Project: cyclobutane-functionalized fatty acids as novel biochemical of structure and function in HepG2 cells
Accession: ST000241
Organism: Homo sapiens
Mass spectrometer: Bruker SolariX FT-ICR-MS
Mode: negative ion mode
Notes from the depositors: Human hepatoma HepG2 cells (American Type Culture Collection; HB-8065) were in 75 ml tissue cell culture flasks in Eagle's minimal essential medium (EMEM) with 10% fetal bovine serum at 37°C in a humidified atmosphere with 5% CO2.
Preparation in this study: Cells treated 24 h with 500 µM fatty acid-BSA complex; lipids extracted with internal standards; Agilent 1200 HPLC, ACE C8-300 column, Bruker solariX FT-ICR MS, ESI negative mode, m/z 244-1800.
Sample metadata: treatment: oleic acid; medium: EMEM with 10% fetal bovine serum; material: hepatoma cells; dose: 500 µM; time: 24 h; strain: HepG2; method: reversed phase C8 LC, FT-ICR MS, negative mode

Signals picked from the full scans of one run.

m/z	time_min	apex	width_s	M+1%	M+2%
807.577	18.86	3.7e5	96	-	-
806.557	18.87	2.5e5	7	-	-
804.577	18.99	1.9e5	30	-	-
540.323	19.18	2.7e5	21	-	-
806.558	19.23	3.0e5	16	-	-
480.303	19.35	3.9e5	12	22	-
833.592	19.35	2.0e5	105	-	-
566.337	19.57	3.2e5	24	-	-
255.232	19.75	2.2e5	7	-	-
281.247	19.99	4.3e5	11	-	-
805.540	20.11	1.4e5	55	-	-
806.575	20.18	6.5e5	192	-	-
276.876	20.18	1.6e5	188	-	-
830.571	20.24	2.7e6	201	-	-
808.580	20.29	1.5e5	35	-	-
832.576	20.38	4.2e5	184	-	-
830.550	20.41	2.2e5	191	-	-
830.592	20.41	2.0e5	198	62	-
831.575	20.44	1.4e6	200	-	-
775.580	20.44	1.7e5	73	-	-
805.541	20.57	1.4e5	42	-	-
268.203	20.60	1.8e5	189	-	-
805.580	20.63	1.4e5	21	-	-
806.558	20.79	4.3e5	142	-	-
805.580	20.97	1.4e5	54	-	-
833.592	21.00	1.5e5	30	-	-
283.262	21.23	3.6e5	12	30	-
1043.812	21.23	1.4e5	8	-	-
804.557	21.36	3.3e6	199	-	-
778.543	21.36	3.9e5	44	-	-
805.560	21.47	1.7e6	191	-	-
779.546	21.53	2.4e5	26	34	-
804.537	21.54	2.8e5	184	48	-
833.592	21.54	1.6e5	7	-	-
297.278	21.75	2.3e6	8	16	5
297.278	21.79	4.9e6	4	-	-
595.537	21.84	2.1e5	10	-	-
298.281	21.85	1.7e6	12	11	-
595.544	21.85	4.8e5	8	-	-
1030.810	21.85	1.4e5	8	-	-
